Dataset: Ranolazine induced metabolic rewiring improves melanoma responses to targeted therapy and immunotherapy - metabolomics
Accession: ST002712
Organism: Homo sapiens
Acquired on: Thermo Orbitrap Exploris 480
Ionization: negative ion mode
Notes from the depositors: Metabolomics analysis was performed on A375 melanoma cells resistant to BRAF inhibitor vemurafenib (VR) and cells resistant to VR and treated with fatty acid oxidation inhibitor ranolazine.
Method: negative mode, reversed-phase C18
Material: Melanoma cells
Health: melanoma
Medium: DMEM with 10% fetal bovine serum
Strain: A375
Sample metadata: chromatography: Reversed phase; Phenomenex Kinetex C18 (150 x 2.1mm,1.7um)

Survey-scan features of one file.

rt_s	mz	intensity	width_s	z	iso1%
3	83.025	1.9e6	2	-	-
3	116.929	9.3e5	4	-	-
5	83.025	2.0e6	2	-	-
9	83.025	1.9e6	2	-	-
13	83.025	2.0e6	1	-	-
13	116.929	9.0e5	5	-	-
15	83.025	1.8e6	1	-	-
15	83.025	1.9e6	1	-	-
16	83.025	2.1e6	2	-	-
17	83.025	2.0e6	1	-	-
18	83.025	2.0e6	2	-	-
28	116.929	8.8e5	3	-	-
31	116.929	8.8e5	2	-	-
33	191.020	1.2e6	1	-	-
33	426.022	1.0e6	7	-	-
33	78.959	1.4e6	1	-	-
33	83.025	2.1e6	8	-	-
33	133.014	2.2e6	1	-	-
33	191.020	1.9e6	1	-	-
34	284.911	1.8e6	2	-	-
34	402.995	2.3e6	5	1	10
34	370.979	9.7e5	4	1	8
34	157.123	7.9e5	30	-	-
34	338.989	1.1e7	5	1	7
34	96.970	7.6e6	1	-	-
34	606.075	2.8e6	5	-	-
34	302.534	1.1e6	5	2	19
34	78.959	6.6e6	1	-	-
34	482.961	2.1e6	6	1	11
34	196.895	1.6e6	1	-	-
34	282.953	1.0e6	2	-	-
35	134.943	1.2e6	1	-	-
36	134.895	2.1e6	3	-	-
36	98.974	8.5e5	1	-	-
36	96.970	1.1e8	2	-	-
36	184.986	1.5e7	4	1	3
36	275.017	1.5e6	5	1	8
36	436.966	1.0e6	4	-	-
36	194.937	9.6e5	2	-	-
36	196.951	9.5e5	1	-	-
36	565.048	2.2e6	5	-	-
36	166.975	1.7e6	3	-	-
36	133.014	1.6e7	2	1	5
37	78.959	2.3e7	2	-	-
37	282.963	2.9e6	3	-	-
37	158.925	2.5e6	2	-	-
37	115.004	9.9e5	3	-	-
37	96.970	1.9e8	2	-	-
37	168.991	2.1e6	4	-	-
37	266.968	1.6e6	3	-	-
37	356.999	1.4e6	3	-	-
37	292.924	5.2e7	2	-	-
37	191.020	1.5e7	3	1	8
37	390.900	1.3e7	2	-	-
37	174.041	5.4e6	3	1	7
37	98.974	2.2e6	2	-	-
37	196.895	1.9e6	3	-	-
37	684.831	1.7e6	2	-	-
37	294.928	1.2e6	2	-	-
37	326.989	1.2e6	3	-	-
38	96.970	2.4e8	2	-	-
38	194.946	1.5e8	2	-	-
38	176.936	1.1e8	2	1	0
38	132.946	4.7e7	2	-	-
38	78.959	2.9e7	1	-	-
38	146.046	8.9e6	2	1	5
38	488.877	5.2e6	2	-	-
38	158.925	4.9e6	1	-	-
38	505.989	4.0e6	2	1	10
38	586.854	2.9e6	2	-	-
38	273.038	2.8e6	2	1	7
38	259.022	2.7e6	4	-	-
38	132.030	2.7e6	2	-	-
38	196.951	2.7e6	2	-	-
38	229.012	2.6e6	3	-	-
38	227.399	1.5e6	5	-	-
38	244.023	1.1e6	2	-	-
38	782.808	1.0e6	2	-	-
38	111.009	9.1e5	3	-	-
38	134.943	1.7e7	2	-	-
38	314.906	7.2e6	1	-	-
38	412.882	6.0e6	1	-	-
38	510.859	2.6e6	1	-	-
38	92.928	1.8e7	1	-	-
38	216.928	1.5e7	1	-	-
38	198.918	5.4e6	1	-	-
38	117.019	1.1e6	2	-	-
38	154.928	2.0e7	1	-	-
38	212.887	1.1e7	1	-	-
38	214.884	7.1e6	1	-	-
38	156.925	6.8e6	1	-	-
38	392.801	1.9e6	1	-	-
38	136.918	1.6e6	1	-	-
38	472.742	1.6e6	1	-	-
38	448.763	1.2e6	1	-	-
38	165.837	1.1e6	2	-	-
38	414.783	9.4e5	1	-	-
38	163.840	9.4e5	2	-	-
38	508.719	9.3e5	1	-	-
38	250.861	9.1e5	1	-	-
